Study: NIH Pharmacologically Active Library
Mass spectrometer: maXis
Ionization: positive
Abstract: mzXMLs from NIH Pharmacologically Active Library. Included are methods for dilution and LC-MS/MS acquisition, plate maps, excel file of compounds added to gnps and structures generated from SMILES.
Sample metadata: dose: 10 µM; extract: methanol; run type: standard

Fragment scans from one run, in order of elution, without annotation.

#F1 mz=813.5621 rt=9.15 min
136.108  3279 | 136.912  2869 | 151.046  4836 | 151.139  4426 | 153.110  2458 | 234.220  4016 | 246.125  2377 | 265.956  2622 | 267.971  2377 | 317.231  3196 | 352.734  2952 | 358.888  2869 | 360.783  3279 | 432.849  4509 | 468.778  2542 | 473.387  2705 | 497.308  2458 | 518.238  3689 | 537.419  2788 | 595.711  2622 | 631.805  2542 | 651.542  2705 | 682.266  2622 | 709.450  3032 | 730.264  2705 | 731.486  3770 | 746.657  2542 | 756.506  3689 | 806.276  2458 | 810.372  2622 | 810.525  2705 | 810.860  3853 | 811.455  2542 | 811.521  2869 | 811.619  2458 | 813.554  10000

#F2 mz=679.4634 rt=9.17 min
107.072  3538 | 122.097  2256 | 158.080  2500 | 160.928  2256 | 175.955  2134 | 183.099  5303 | 226.948  2256 | 260.974  2439 | 294.775  2317 | 311.286  2317 | 316.119  2073 | 320.219  2317 | 327.065  2256 | 336.198  2988 | 337.861  2500 | 344.079  2805 | 346.824  2561 | 383.139  4634 | 384.130  2317 | 384.163  2439 | 439.209  4207 | 440.201  2256 | 442.157  2195 | 449.731  2378 | 493.308  2683 | 523.252  2683 | 524.810  2073 | 551.320  6157 | 593.726  2317 | 607.422  2988 | 609.523  2134 | 652.711  2805 | 662.521  2256 | 665.452  2378 | 677.450  2500 | 679.462  10000

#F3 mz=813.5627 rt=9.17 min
115.071  3262 | 123.088  3120 | 129.986  2837 | 150.134  3191 | 152.136  2554 | 156.949  3403 | 158.955  2908 | 158.972  3618 | 166.087  2837 | 185.924  3618 | 226.958  4751 | 228.204  3618 | 246.118  3191 | 252.877  3972 | 282.917  2908 | 306.905  2625 | 311.300  3333 | 333.958  2979 | 386.309  2766 | 461.742  2554 | 498.276  2837 | 498.339  2411 | 499.285  2979 | 507.339  4539 | 537.497  2625 | 584.312  3618 | 624.841  2340 | 681.196  2340 | 705.422  2625 | 713.416  3262 | 717.429  2554 | 736.587  3120 | 787.019  2411 | 797.726  4609 | 809.693  2766 | 813.552  10000

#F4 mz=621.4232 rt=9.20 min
144.993  1416 | 169.153  1888 | 175.156  2576 | 219.176  1159 | 227.183  1159 | 257.206  1760 | 293.877  1288 | 317.121  1288 | 358.812  1931 | 400.063  1846 | 412.070  1288 | 424.263  2404 | 443.217  1116 | 444.336  1716 | 497.393  1674 | 509.436  386 | 512.658  1459 | 537.387  1631 | 549.328  1288 | 579.430  1030 | 581.444  1760 | 582.467  1331 | 585.078  1331 | 585.381  944 | 586.311  987 | 601.472  1373 | 618.425  1116 | 619.374  1202 | 619.412  1245 | 619.500  987 | 619.539  858 | 619.742  1503 | 621.416  10000

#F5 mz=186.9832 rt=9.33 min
53.905  2367 | 72.040  2976 | 98.962  3740 | 100.957  3511 | 103.961  2520 | 116.970  6792 | 118.969  3130 | 126.967  10000 | 128.939  2976 | 130.954  1603 | 131.070  2595 | 132.941  3511 | 143.065  2137 | 153.061  2749 | 156.080  3281 | 163.949  3740 | 168.930  4199 | 169.078  2443 | 170.076  2976 | 170.101  2900 | 171.108  2825

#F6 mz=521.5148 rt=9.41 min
47.988  6333 | 77.982  6001 | 95.010  6001 | 108.024  10000 | 131.905  4834 | 146.095  7500 | 161.029  6831 | 165.884  7334 | 168.979  5166 | 226.876  7500 | 249.826  7002 | 279.113  5498 | 279.306  7334 | 285.184  7998 | 295.353  9502 | 298.370  7500 | 320.832  5166 | 341.926  7002 | 349.821  6665 | 380.289  6499 | 386.473  6001 | 392.858  8501 | 395.751  5000 | 399.290  5332 | 406.798  7334 | 424.705  6001 | 434.266  8999 | 445.759  6001 | 453.270  6499 | 453.949  5166 | 473.980  6167 | 478.258  5332 | 487.161  6499 | 497.961  6831 | 505.920  6001 | 515.699  8833

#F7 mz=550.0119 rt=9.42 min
50.953  5679 | 102.989  6792 | 113.969  5063 | 115.961  10000 | 133.973  5063 | 135.968  6050 | 166.033  5430 | 177.986  6050 | 183.967  6665 | 200.927  4814 | 202.026  6172 | 236.947  5186 | 237.058  7407 | 248.912  5430 | 291.942  5557 | 321.931  6421 | 331.199  5557 | 375.989  5308 | 384.235  6294 | 395.477  4814 | 399.708  7778 | 399.756  6172 | 401.903  6792 | 404.085  4939 | 408.075  5801 | 421.096  7407 | 427.215  5801 | 429.258  6665 | 432.791  5186 | 446.117  7285 | 451.184  5801 | 451.953  6792 | 468.171  6914 | 520.242  5430 | 523.466  5308 | 545.981  5430

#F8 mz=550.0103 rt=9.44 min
74.023  5000 | 84.995  5625 | 101.989  6123 | 115.963  7876 | 125.996  7373 | 133.968  6123 | 166.934  5625 | 177.188  6377 | 178.988  5625 | 229.926  5000 | 231.947  5249 | 232.933  10000 | 250.263  5127 | 250.947  7002 | 256.970  7002 | 267.206  5249 | 286.860  5000 | 309.988  6123 | 321.934  5249 | 322.842  5874 | 340.823  5000 | 348.977  5625 | 381.466  5376 | 396.285  6377 | 411.884  5752 | 422.387  5000 | 438.236  6875 | 442.484  5249 | 443.242  5249 | 450.926  5498 | 451.941  5249 | 453.944  5127 | 454.958  5000 | 499.508  5498 | 506.301  6377 | 545.956  5625

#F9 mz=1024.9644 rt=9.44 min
194.038  3442 | 295.192  2273 | 363.202  2402 | 366.258  3572 | 381.870  3442 | 530.240  3572 | 578.371  1948 | 587.926  2856 | 599.399  1818 | 607.152  1818 | 724.055  2142 | 757.886  2142 | 762.396  2727 | 777.911  2661 | 779.061  1753 | 810.446  3311 | 853.632  3572 | 921.970  2532 | 923.028  2078 | 943.997  1884 | 960.201  2078 | 963.356  2402 | 983.912  1884 | 984.130  2856 | 985.872  2013 | 985.929  3767 | 985.972  1753 | 986.016  1818 | 1000.373  2013 | 1001.671  2142 | 1001.919  10000 | 1001.957  3311 | 1003.941  3831 | 1011.931  3831 | 1012.940  1948 | 1021.974  2013

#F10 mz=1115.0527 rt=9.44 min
55.933  974 | 95.000  649 | 103.849  541 | 129.032  1125 | 139.980  736 | 164.868  1190 | 190.006  714 | 191.964  714 | 194.035  10000 | 195.031  1624 | 195.124  974 | 196.036  1147 | 197.175  563 | 201.870  541 | 204.031  627 | 206.034  671 | 260.235  1493 | 271.098  649 | 544.032  1169 | 547.887  649 | 585.487  887 | 648.300  1082 | 677.989  801 | 786.606  887 | 791.000  649 | 873.011  844 | 877.221  1104 | 877.958  606 | 903.415  844 | 904.666  844 | 922.001  649 | 965.550  584 | 999.033  606 | 1017.429  1082 | 1022.966  541 | 1083.462  693

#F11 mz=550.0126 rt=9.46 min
93.020  2228 | 115.961  10000 | 117.959  2554 | 123.005  2336 | 131.988  2827 | 133.971  3696 | 134.975  2445 | 142.884  2283 | 150.963  2336 | 166.028  3967 | 167.935  2717 | 178.988  2554 | 227.921  2391 | 235.192  2119 | 247.927  2283 | 319.926  2500 | 320.921  3206 | 337.093  2119 | 339.935  2174 | 340.914  2174 | 341.941  2336 | 362.934  2119 | 370.970  2174 | 406.056  2119 | 411.932  2391 | 430.823  2119 | 433.944  3696 | 438.732  2610 | 441.446  2445 | 443.967  2119 | 453.963  2119 | 469.813  2174 | 515.013  2554 | 538.010  2500 | 545.951  2881 | 547.357  2610

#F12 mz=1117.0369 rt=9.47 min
150.990  1260 | 158.965  1287 | 168.987  1024 | 176.024  1050 | 190.003  919 | 192.017  840 | 193.025  1155 | 194.036  10000 | 195.029  919 | 195.920  761 | 196.034  5669 | 197.114  892 | 204.028  997 | 216.140  997 | 288.934  1129 | 306.891  866 | 365.368  682 | 485.472  1050 | 596.499  1470 | 609.661  866 | 616.378  1497 | 679.690  866 | 772.337  866 | 885.351  630 | 895.864  577 | 921.995  735 | 924.045  1050 | 946.406  1050 | 949.501  814 | 950.734  1129 | 984.698  892 | 985.161  709 | 1003.965  735 | 1011.914  735 | 1053.363  866 | 1056.938  630

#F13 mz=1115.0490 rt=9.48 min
95.039  1292 | 95.918  963 | 113.067  798 | 146.919  963 | 163.056  775 | 166.002  892 | 167.014  1221 | 175.011  986 | 176.032  775 | 191.083  1080 | 194.036  10000 | 195.035  1948 | 196.033  4766 | 197.033  1080 | 200.000  1057 | 204.022  892 | 206.034  1174 | 221.987  822 | 256.964  1010 | 267.864  751 | 307.257  798 | 401.158  916 | 612.732  1080 | 617.193  751 | 655.914  869 | 675.680  1057 | 771.044  1197 | 882.020  939 | 889.003  798 | 892.597  939 | 899.072  1057 | 922.969  775 | 923.011  939 | 944.999  869 | 948.073  892 | 1005.947  775

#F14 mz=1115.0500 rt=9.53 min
45.989  992 | 125.871  1069 | 129.934  738 | 129.961  1221 | 151.997  1119 | 158.799  814 | 174.015  814 | 176.021  738 | 191.995  1247 | 192.019  2341 | 193.833  1553 | 194.005  992 | 194.037  10000 | 194.066  1323 | 195.036  1781 | 195.141  967 | 196.035  4937 | 197.043  738 | 198.037  1247 | 199.095  967 | 204.054  1018 | 213.925  764 | 236.908  1399 | 329.796  967 | 378.003  992 | 485.323  865 | 489.343  738 | 573.591  1375 | 575.628  840 | 586.099  712 | 594.028  942 | 839.353  865 | 865.718  1018 | 923.398  611 | 948.337  1705 | 975.894  662

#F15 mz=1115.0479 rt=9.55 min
80.090  874 | 123.860  900 | 151.002  900 | 171.991  1054 | 176.032  1080 | 178.831  848 | 192.014  1260 | 193.008  874 | 193.083  1080 | 194.037  10000 | 194.069  514 | 195.036  1851 | 196.034  3342 | 197.024  977 | 200.870  1234 | 204.032  977 | 218.002  925 | 241.071  874 | 327.937  591 | 536.626  823 | 538.337  1311 | 586.354  951 | 611.599  1054 | 814.219  668 | 854.493  848 | 859.445  643 | 899.525  925 | 901.508  565 | 912.868  643 | 921.741  771 | 921.972  1543 | 922.022  745 | 929.722  488 | 957.773  643 | 964.344  823 | 983.662  643

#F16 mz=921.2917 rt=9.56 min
151.030  1004 | 238.955  1270 | 247.928  767 | 248.917  753 | 250.913  963 | 259.945  809 | 295.805  823 | 311.188  809 | 313.301  781 | 319.928  906 | 320.919  920 | 321.932  1980 | 342.910  1088 | 348.104  767 | 354.943  753 | 411.935  809 | 411.967  948 | 433.947  1116 | 451.955  920 | 453.950  1604 | 454.935  1199 | 523.956  1283 | 541.969  781 | 543.959  892 | 545.975  1227 | 565.963  4338 | 566.966  2190 | 586.944  1088 | 657.975  906 | 675.966  1213 | 677.973  6040 | 678.967  2273 | 679.962  823 | 789.985  10000 | 790.997  2678 | 919.754  1046

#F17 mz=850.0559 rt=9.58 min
187.979  3210 | 229.942  1737 | 245.008  2473 | 262.948  2211 | 263.003  1895 | 301.024  1737 | 339.934  2473 | 388.982  1737 | 392.807  2106 | 422.318  2527 | 456.986  2947 | 460.960  1737 | 486.898  1790 | 490.801  2947 | 543.953  2053 | 551.121  2947 | 555.915  2106 | 556.258  2791 | 569.821  1790 | 588.413  2106 | 594.833  2158 | 624.771  1842 | 630.790  2053 | 635.983  2737 | 639.639  1842 | 647.135  2053 | 654.971  1842 | 676.963  1790 | 709.095  2368 | 748.311  2211 | 778.888  2263 | 807.998  10000 | 808.997  4421 | 809.104  2896 | 809.982  2106 | 810.021  1790

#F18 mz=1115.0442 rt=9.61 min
91.893  1863 | 108.096  1428 | 165.943  1242 | 174.012  994 | 191.998  1583 | 192.021  1118 | 193.122  994 | 194.036  10000 | 195.039  2578 | 196.032  8291 | 196.114  870 | 197.034  1335 | 197.114  994 | 200.978  714 | 203.023  1522 | 204.025  1460 | 214.000  807 | 412.866  963 | 417.823  1149 | 494.808  1273 | 555.076  1366 | 558.641  994 | 620.783  1428 | 714.671  994 | 726.639  807 | 766.722  1335 | 819.845  994 | 840.662  1366 | 902.961  1305 | 906.661  1242 | 908.513  1180 | 916.901  1273 | 922.001  1615 | 946.896  931 | 994.949  807 | 1107.957  870

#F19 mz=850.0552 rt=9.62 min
97.015  1581 | 226.958  1349 | 247.996  1442 | 271.229  1814 | 276.840  1628 | 276.973  2325 | 319.959  1721 | 333.812  2372 | 357.942  1814 | 373.051  1768 | 411.943  2047 | 444.760  1721 | 466.725  1628 | 500.915  2279 | 516.161  1675 | 523.935  1488 | 528.711  1953 | 543.955  1907 | 563.975  2325 | 569.817  2094 | 579.646  1581 | 597.730  1628 | 603.818  1488 | 627.675  1675 | 642.052  1488 | 675.978  1860 | 677.958  2000 | 693.945  1768 | 709.705  2186 | 718.587  1768 | 789.971  1768 | 804.373  2372 | 808.002  10000 | 808.098  2279 | 809.003  4233 | 809.996  1953

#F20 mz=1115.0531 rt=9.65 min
67.014  805 | 114.100  536 | 125.882  829 | 144.060  1000 | 158.854  805 | 167.902  634 | 174.002  756 | 176.024  975 | 187.058  707 | 193.078  829 | 194.037  10000 | 195.034  829 | 195.093  878 | 196.030  5659 | 197.990  1464 | 201.995  1195 | 206.043  1366 | 212.005  854 | 221.996  951 | 434.213  756 | 558.537  927 | 576.769  927 | 704.603  585 | 732.687  927 | 828.398  781 | 863.505  781 | 872.618  854 | 889.490  927 | 922.001  707 | 922.981  707 | 1011.864  781 | 1029.911  781 | 1047.918  951 | 1056.925  756 | 1079.745  903 | 1089.932  659

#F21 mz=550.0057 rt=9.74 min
115.958  10000 | 121.958  3333 | 127.990  2034 | 135.976  2373 | 143.006  2090 | 167.936  2260 | 177.994  2712 | 185.949  2203 | 187.941  2203 | 194.946  2881 | 199.980  1864 | 234.165  2260 | 234.976  2429 | 247.927  2034 | 258.965  1921 | 291.151  2656 | 297.931  2429 | 307.987  1978 | 319.949  2769 | 321.935  1921 | 388.013  2825 | 389.913  2993 | 394.916  2656 | 400.297  2090 | 404.493  2485 | 413.914  2147 | 419.982  2769 | 441.978  2090 | 442.484  3503 | 451.552  2090 | 451.948  3052 | 452.936  1978 | 453.932  2203 | 461.939  2485 | 462.136  2034 | 485.805  2147

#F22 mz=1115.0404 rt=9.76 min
107.972  1398 | 125.949  896 | 132.102  1685 | 174.993  2151 | 177.000  1147 | 178.018  1577 | 192.023  1757 | 192.992  1039 | 193.133  1685 | 194.035  10000 | 195.032  1720 | 196.033  4194 | 197.038  1147 | 212.025  717 | 214.947  896 | 286.911  1075 | 563.430  1720 | 568.634  1290 | 689.627  1075 | 769.652  1290 | 824.753  932 | 843.209  1075 | 845.939  1326 | 857.987  1577 | 870.872  825 | 888.570  1577 | 893.424  968 | 906.931  1075 | 921.982  2581 | 922.000  2114 | 934.560  1219 | 943.922  1111 | 947.209  860 | 955.816  932 | 1032.519  1147 | 1081.374  789

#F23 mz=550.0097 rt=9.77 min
102.983  3491 | 115.957  10000 | 117.958  3413 | 129.986  3254 | 180.093  3254 | 202.969  3333 | 216.951  3333 | 229.915  4207 | 232.915  3491 | 236.164  3491 | 247.948  4126 | 248.896  3967 | 256.967  2937 | 282.897  3491 | 317.944  3015 | 319.941  3333 | 320.917  3650 | 321.920  3889 | 326.756  3491 | 342.918  5000 | 349.989  3254 | 358.931  3572 | 359.246  2937 | 368.964  3254 | 385.442  3096 | 397.864  3254 | 410.923  3809 | 414.416  3730 | 418.845  3413 | 444.995  4443 | 455.961  3413 | 464.973  3730 | 514.977  3491 | 538.199  3015 | 543.977  3015 | 545.960  4126

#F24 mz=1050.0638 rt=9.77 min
124.120  3701 | 129.053  10000 | 132.118  3501 | 141.021  1801 | 143.144  1200 | 198.940  3201 | 472.353  3799 | 474.852  2900 | 514.516  4800 | 554.888  3701 | 663.710  5200 | 670.908  2200 | 761.584  1899 | 774.972  2900 | 779.678  2900 | 786.757  2700 | 790.961  1600 | 832.608  3501 | 841.609  1700 | 843.602  5298 | 922.104  2500 | 932.383  3301 | 1005.991  2500 | 1019.583  3301 | 1023.992  2600

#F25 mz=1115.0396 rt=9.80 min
93.986  1283 | 147.146  1250 | 174.010  1316 | 176.027  2927 | 178.026  1283 | 192.016  954 | 193.061  1118 | 194.035  10000 | 196.033  3354 | 196.062  1448 | 197.027  954 | 199.097  1776 | 202.012  1118 | 373.170  1086 | 446.373  954 | 455.523  1283 | 542.325  1481 | 565.946  888 | 621.066  2236 | 631.020  1611 | 758.642  1448 | 768.018  1020 | 785.568  1316 | 800.544  1118 | 809.648  1250 | 892.834  1086 | 921.958  954 | 928.879  1086 | 943.971  1941 | 991.499  1448 | 993.556  1053 | 1018.236  987 | 1037.250  1547 | 1041.992  1349 | 1068.857  1644 | 1072.667  987

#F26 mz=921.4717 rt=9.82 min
155.005  1130 | 166.025  761 | 207.012  587 | 229.920  630 | 245.941  717 | 249.933  881 | 259.941  587 | 269.936  782 | 292.919  609 | 299.921  1000 | 321.929  2021 | 328.969  598 | 330.964  967 | 339.940  696 | 342.917  913 | 348.966  750 | 362.930  924 | 413.942  663 | 433.941  1337 | 453.942  945 | 454.934  761 | 543.959  826 | 545.957  685 | 565.964  3196 | 566.958  859 | 608.890  967 | 655.989  891 | 675.968  1315 | 677.975  5317 | 678.980  891 | 692.876  630 | 789.987  10000 | 790.999  1108 | 792.004  707 | 844.752  598 | 919.754  717

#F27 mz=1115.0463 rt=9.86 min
162.985  1830 | 169.902  1295 | 173.989  1205 | 174.015  1786 | 190.001  2009 | 191.069  2098 | 192.975  1608 | 194.034  10000 | 195.042  2233 | 195.065  1786 | 196.035  4375 | 196.070  1205 | 197.047  1428 | 198.020  2544 | 199.111  1830 | 204.031  1786 | 291.232  1964 | 420.904  2009 | 540.195  1652 | 548.768  2098 | 599.034  804 | 648.620  1652 | 737.332  1517 | 749.695  1473 | 779.577  1295 | 811.495  1428 | 828.828  1517 | 880.885  1339 | 921.989  1116 | 922.986  1027 | 944.423  1339 | 950.549  1339 | 971.819  1384 | 981.060  1697 | 1032.934  1116 | 1049.180  1473

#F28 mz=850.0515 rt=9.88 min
111.979  2578 | 245.940  2264 | 247.930  2578 | 248.915  2075 | 289.933  1824 | 317.954  2264 | 319.927  2201 | 331.195  2013 | 389.107  2013 | 389.194  1824 | 475.407  1761 | 501.725  2013 | 508.744  2390 | 523.968  2515 | 524.947  1824 | 543.964  2327 | 555.784  2957 | 563.973  1949 | 564.952  2390 | 565.951  2390 | 583.985  2578 | 637.009  3459 | 649.766  3081 | 652.686  2013 | 675.979  3459 | 675.988  3523 | 693.987  2390 | 695.970  2075 | 715.511  2201 | 741.977  1824 | 750.164  2075 | 807.998  10000 | 808.668  2201 | 809.010  3523 | 810.029  3145 | 844.394  1824

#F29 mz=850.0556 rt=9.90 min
116.841  3057 | 133.985  3376 | 174.948  3440 | 254.072  2676 | 295.155  3184 | 341.007  2357 | 395.668  3120 | 434.910  2166 | 441.982  2421 | 465.715  2612 | 493.180  2166 | 500.714  2549 | 516.925  2549 | 532.626  2229 | 555.052  2549 | 563.992  1910 | 566.955  1975 | 597.311  1975 | 600.282  2549 | 603.133  2549 | 627.750  2421 | 639.468  2803 | 675.018  2292 | 675.981  2612 | 687.563  2676 | 693.993  2292 | 695.996  2803 | 699.703  3694 | 703.092  1910 | 709.710  2549 | 747.539  2102 | 792.002  2166 | 808.004  10000 | 808.086  2421 | 810.001  2039 | 810.985  2421

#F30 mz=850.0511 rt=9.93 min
208.927  1528 | 215.920  2639 | 221.948  1713 | 228.905  1436 | 319.945  1945 | 343.975  1991 | 346.968  1250 | 347.844  1389 | 348.973  1204 | 349.966  1713 | 350.972  1805 | 390.034  1389 | 439.992  1528 | 451.954  1482 | 460.987  1343 | 499.930  1343 | 503.966  1991 | 523.951  2130 | 531.116  1482 | 563.950  1389 | 594.017  2361 | 621.686  1945 | 675.964  1852 | 678.663  1250 | 688.038  1713 | 693.971  1759 | 729.538  1250 | 744.679  1204 | 746.559  1528 | 807.751  1389 | 807.993  10000 | 808.959  1573 | 809.003  4167 | 809.976  1945 | 810.012  1482 | 825.439  1573

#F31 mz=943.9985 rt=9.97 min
151.945  8814 | 368.456  3561 | 379.452  3728 | 381.435  10000 | 442.492  5423 | 451.480  9494 | 469.309  4577 | 477.793  5593 | 507.484  6272 | 508.000  2204 | 534.802  3389 | 545.947  6272 | 564.848  5423 | 570.691  6442 | 624.722  5593 | 631.625  4577 | 657.972  4747 | 665.172  4067 | 670.697  3221 | 678.020  6272 | 680.817  3728 | 746.679  5253 | 769.999  3389 | 774.884  2542 | 777.712  6272 | 784.548  4067 | 785.669  5253 | 802.584  4407 | 807.989  2712 | 875.978  7968 | 901.997  5423 | 903.009  4747 | 921.983  5423 | 922.043  4237 | 940.782  5253 | 942.302  5423

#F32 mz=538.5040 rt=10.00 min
95.008  3308 | 136.998  2756 | 185.910  3308 | 189.970  3779 | 192.851  2598 | 229.914  2520 | 237.901  2913 | 247.234  4487 | 279.223  3779 | 284.996  3149 | 307.802  2913 | 318.913  2205 | 320.059  3542 | 345.113  4253 | 348.973  2598 | 350.842  3071 | 366.910  2284 | 368.032  3386 | 368.456  4094 | 395.479  10000 | 404.401  2834 | 424.459  2520 | 433.943  2441 | 442.484  3542 | 451.463  4487 | 451.497  3857 | 453.970  4409 | 460.823  3623 | 474.934  2598 | 479.220  2126 | 481.987  1890 | 489.884  3228 | 509.916  2126 | 511.198  2047 | 525.959  2678 | 532.961  1890
